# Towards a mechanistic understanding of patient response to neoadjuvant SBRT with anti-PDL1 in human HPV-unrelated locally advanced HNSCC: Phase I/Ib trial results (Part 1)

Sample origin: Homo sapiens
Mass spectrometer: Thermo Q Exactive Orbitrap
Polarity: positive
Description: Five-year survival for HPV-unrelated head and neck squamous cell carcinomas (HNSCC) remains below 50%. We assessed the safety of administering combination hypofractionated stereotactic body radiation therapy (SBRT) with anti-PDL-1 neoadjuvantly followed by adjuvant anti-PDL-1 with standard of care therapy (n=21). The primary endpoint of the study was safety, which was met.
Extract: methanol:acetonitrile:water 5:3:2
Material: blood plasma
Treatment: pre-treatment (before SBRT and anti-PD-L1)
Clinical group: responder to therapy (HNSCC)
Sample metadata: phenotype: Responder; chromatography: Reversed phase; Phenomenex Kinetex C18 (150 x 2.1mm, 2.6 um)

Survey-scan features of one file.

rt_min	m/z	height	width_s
0.65	119.016	4.5e6	1
0.65	148.097	1.9e6	1
0.65	187.058	1.6e6	1
0.65	139.050	1.5e6	1
0.65	102.067	1.4e6	3
0.65	229.118	1.3e6	1
0.65	74.097	1.3e6	5
0.65	230.096	8.6e5	1
0.65	148.080	8.1e5	3
0.65	117.068	8.0e5	2
0.65	121.072	6.9e5	1
0.65	134.118	6.5e5	1
0.65	119.084	6.4e5	2
0.65	176.128	5.2e5	1
0.65	183.154	4.9e5	1
0.65	101.071	4.4e5	6
0.65	175.108	4.3e5	1
0.65	128.071	3.9e5	28
0.65	173.092	3.5e5	2
0.65	80.050	3.1e5	2
0.66	132.102	1.2e8	2
0.66	204.123	8.9e7	1
0.66	72.082	5.8e7	1
0.66	182.081	4.3e7	1
0.66	86.097	4.2e7	2
0.66	130.050	1.5e7	4
0.66	150.058	1.3e7	1
0.66	165.055	1.1e7	1
0.66	136.076	9.9e6	1
0.66	169.036	9.2e6	1
0.66	130.086	9.1e6	1
0.66	229.155	5.7e6	1
0.66	144.102	5.6e6	1
0.66	218.139	4.9e6	1
0.66	133.032	4.5e6	1
0.66	217.082	3.5e6	3
0.66	137.046	3.3e6	1
0.66	123.044	3.2e6	1
0.66	102.128	3.2e6	1
0.66	80.949	2.9e6	4
